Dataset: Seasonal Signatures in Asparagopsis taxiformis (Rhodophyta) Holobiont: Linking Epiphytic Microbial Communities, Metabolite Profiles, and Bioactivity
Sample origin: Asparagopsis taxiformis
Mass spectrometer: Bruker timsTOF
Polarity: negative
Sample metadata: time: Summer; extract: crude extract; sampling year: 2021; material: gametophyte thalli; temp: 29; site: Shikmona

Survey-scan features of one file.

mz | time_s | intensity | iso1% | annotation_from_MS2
146.046 | 25 | 1.2e4 | - |
253.093 | 27 | 1.7e6 | 10 |
201.025 | 27 | 9.1e5 | 18 |
141.017 | 27 | 6.7e5 | 5 |
160.922 | 27 | 2.1e5 | - |
162.920 | 27 | 2.1e5 | - |
313.114 | 27 | 1.2e5 | 12 | C11H21O10-
223.020 | 27 | 1.2e5 | 8 |
220.930 | 27 | 1.0e5 | 17 |
384.845 | 27 | 7.2e4 | - |
160.843 | 27 | 6.8e4 | - |
344.038 | 27 | 5.7e4 | - |
386.843 | 27 | 5.4e4 | - |
417.086 | 27 | 5.3e4 | 26 |
176.981 | 27 | 5.1e4 | - |
244.831 | 27 | 4.8e4 | - |
198.884 | 27 | 4.6e4 | - |
177.869 | 27 | 4.4e4 | - |
116.972 | 27 | 4.3e4 | - |
158.845 | 27 | 3.5e4 | - |
340.895 | 27 | 3.5e4 | - |
157.035 | 27 | 3.5e4 | - |
162.841 | 27 | 3.5e4 | - |
196.886 | 27 | 3.3e4 | - |
127.001 | 27 | 3.2e4 | - |
329.021 | 27 | 3.1e4 | - |
304.931 | 27 | 3.0e4 | - |
365.031 | 27 | 3.0e4 | - |
302.934 | 27 | 2.9e4 | - |
284.030 | 27 | 2.7e4 | - |
365.942 | 27 | 2.6e4 | - |
178.978 | 27 | 2.5e4 | - |
274.822 | 27 | 2.4e4 | - |
276.820 | 27 | 2.4e4 | - |
175.871 | 27 | 2.4e4 | - |
338.897 | 27 | 2.2e4 | - |
243.098 | 27 | 2.2e4 | - |
366.938 | 27 | 2.1e4 | - |
179.867 | 27 | 2.1e4 | - |
279.778 | 27 | 1.9e4 | - |
363.943 | 27 | 1.9e4 | - |
285.026 | 27 | 1.8e4 | - |
299.098 | 27 | 1.7e4 | - |
342.893 | 27 | 1.6e4 | - |
436.991 | 27 | 1.5e4 | - |
425.040 | 27 | 1.5e4 | - |
113.022 | 27 | 1.4e4 | - |
224.926 | 27 | 1.4e4 | - |
168.033 | 27 | 1.2e4 | - |
258.984 | 27 | 1.2e4 | - |
128.035 | 27 | 1.1e4 | - |
182.825 | 29 | 1.3e6 | - |
180.827 | 29 | 6.1e5 | - |
184.823 | 29 | 6.1e5 | - |
333.019 | 29 | 3.7e5 | 10 |
264.736 | 29 | 1.5e5 | 10 |
262.738 | 29 | 1.3e5 | 12 |
270.946 | 29 | 8.7e4 | - |
272.944 | 29 | 8.7e4 | - |
242.833 | 29 | 7.6e4 | - |
138.875 | 29 | 7.5e4 | - |
388.639 | 29 | 7.2e4 | - |
219.014 | 29 | 6.2e4 | - |
136.877 | 29 | 5.5e4 | - |
289.069 | 29 | 5.2e4 | - |
245.808 | 29 | 5.0e4 | - |
390.637 | 29 | 4.8e4 | - |
386.641 | 29 | 4.8e4 | - |
260.740 | 29 | 4.4e4 | - |
124.007 | 29 | 4.1e4 | - |
282.735 | 29 | 3.9e4 | - |
490.546 | 29 | 3.6e4 | - |
198.799 | 29 | 3.5e4 | - |
240.835 | 29 | 3.5e4 | - |
201.004 | 29 | 3.4e4 | - |
540.828 | 29 | 3.4e4 | - |
110.976 | 29 | 3.2e4 | - |
516.839 | 29 | 3.2e4 | 20 |
218.789 | 29 | 3.1e4 | - |
492.545 | 29 | 3.0e4 | - |
247.806 | 29 | 2.8e4 | - |
366.644 | 29 | 2.7e4 | - |
220.787 | 29 | 2.3e4 | - |
772.936 | 29 | 2.3e4 | - |
243.810 | 29 | 2.2e4 | - |
200.797 | 29 | 2.0e4 | - |
770.938 | 29 | 1.9e4 | - |
368.642 | 29 | 1.8e4 | - |
291.067 | 29 | 1.8e4 | - |
488.549 | 29 | 1.8e4 | - |
494.543 | 29 | 1.8e4 | - |
196.801 | 29 | 1.7e4 | - |
281.776 | 29 | 1.7e4 | - |
364.646 | 29 | 1.6e4 | - |
620.744 | 29 | 1.6e4 | - |
642.736 | 29 | 1.6e4 | - |
201.991 | 29 | 1.4e4 | - |
216.791 | 29 | 1.4e4 | - |
226.899 | 29 | 1.4e4 | - |
199.992 | 29 | 1.4e4 | - |
520.834 | 29 | 1.4e4 | - |
470.550 | 29 | 1.3e4 | - |
152.038 | 29 | 1.3e4 | - |
163.896 | 29 | 1.3e4 | - |
384.643 | 29 | 1.3e4 | - |
165.894 | 29 | 1.2e4 | - |
468.552 | 29 | 1.2e4 | - |
228.897 | 29 | 1.2e4 | - |
300.707 | 29 | 1.1e4 | - |
622.742 | 29 | 1.0e4 | - |
392.635 | 29 | 1.0e4 | - |
302.705 | 29 | 1.0e4 | - |
344.690 | 29 | 1.0e4 | - |
514.841 | 29 | 1.0e4 | - |
618.746 | 29 | 1.0e4 | - |
128.893 | 30 | 3.0e5 | - |
436.924 | 30 | 2.9e5 | 10 |
126.895 | 30 | 2.3e5 | - |
172.941 | 30 | 2.1e5 | - |
154.931 | 30 | 2.1e5 | - |
434.926 | 30 | 1.5e5 | 9 |
124.991 | 30 | 1.3e5 | - |
174.938 | 30 | 1.3e5 | - |
156.928 | 30 | 1.3e5 | - |
224.878 | 30 | 8.7e4 | - |
130.890 | 30 | 7.1e4 | - |
222.880 | 30 | 7.1e4 | - |
304.804 | 30 | 6.7e4 | - |
418.780 | 30 | 6.6e4 | - |
420.778 | 30 | 6.2e4 | - |
210.008 | 30 | 5.6e4 | - |
126.936 | 30 | 5.1e4 | - |
691.024 | 30 | 5.0e4 | 20 |
306.802 | 30 | 4.7e4 | - |
170.885 | 30 | 4.7e4 | - |
298.941 | 30 | 4.6e4 | - |
258.837 | 30 | 4.4e4 | - |
300.939 | 30 | 4.2e4 | - |
538.831 | 30 | 3.5e4 | - |
320.739 | 30 | 3.5e4 | - |
302.806 | 30 | 3.1e4 | - |
256.839 | 30 | 2.5e4 | - |
689.026 | 30 | 2.5e4 | - |
103.004 | 30 | 2.5e4 | - |
416.782 | 30 | 2.2e4 | - |
260.834 | 30 | 2.2e4 | - |
422.776 | 30 | 2.2e4 | - |
158.925 | 30 | 2.0e4 | - |
160.964 | 30 | 2.0e4 | - |
190.975 | 30 | 1.9e4 | - |
298.805 | 30 | 1.7e4 | - |
400.652 | 30 | 1.7e4 | - |
276.847 | 30 | 1.5e4 | - |
147.981 | 30 | 1.5e4 | - |
158.949 | 30 | 1.3e4 | - |
104.975 | 30 | 1.2e4 | - |
378.753 | 30 | 1.2e4 | - |
542.826 | 30 | 1.2e4 | - |
402.649 | 30 | 1.2e4 | - |
432.796 | 30 | 1.1e4 | - |
380.750 | 30 | 1.1e4 | - |
401.783 | 30 | 1.0e4 | - |
398.654 | 30 | 1.0e4 | - |
172.843 | 32 | 3.2e6 | 1 |
170.845 | 32 | 1.7e6 | 1 |
216.833 | 32 | 7.4e5 | 2 |
214.835 | 32 | 3.8e5 | - |
220.829 | 32 | 2.7e5 | - |
264.819 | 32 | 7.2e4 | - |
262.821 | 32 | 6.9e4 | - |
323.837 | 32 | 5.3e4 | 11 |
318.741 | 32 | 3.5e4 | - |
534.846 | 32 | 3.2e4 | - |
532.848 | 32 | 3.2e4 | - |
321.839 | 32 | 2.5e4 | - |
371.823 | 32 | 1.8e4 | - |
369.825 | 32 | 1.5e4 | - |
174.881 | 32 | 1.4e4 | - |
228.833 | 32 | 1.3e4 | - |
322.737 | 32 | 1.2e4 | - |
316.743 | 32 | 1.2e4 | - |
530.850 | 32 | 1.1e4 | - |
286.739 | 34 | 3.3e6 | - |
284.742 | 34 | 1.6e6 | - |
288.737 | 34 | 1.6e6 | - |
332.728 | 34 | 9.7e4 | - |
334.726 | 34 | 9.2e4 | - |
264.836 | 34 | 8.5e4 | - |
266.835 | 34 | 8.4e4 | - |
242.790 | 34 | 7.3e4 | - |
240.792 | 34 | 5.6e4 | - |
244.787 | 34 | 1.9e4 | - |
354.989 | 34 | 1.8e4 | 22 |
312.823 | 36 | 7.3e4 | - |
335.083 | 36 | 6.7e4 | 24 |
236.908 | 36 | 1.3e4 | - |
238.906 | 36 | 1.2e4 | - |
477.096 | 36 | 1.1e4 | - |
201.025 | 37 | 5.3e5 | 19 |
343.037 | 37 | 6.9e4 | - |
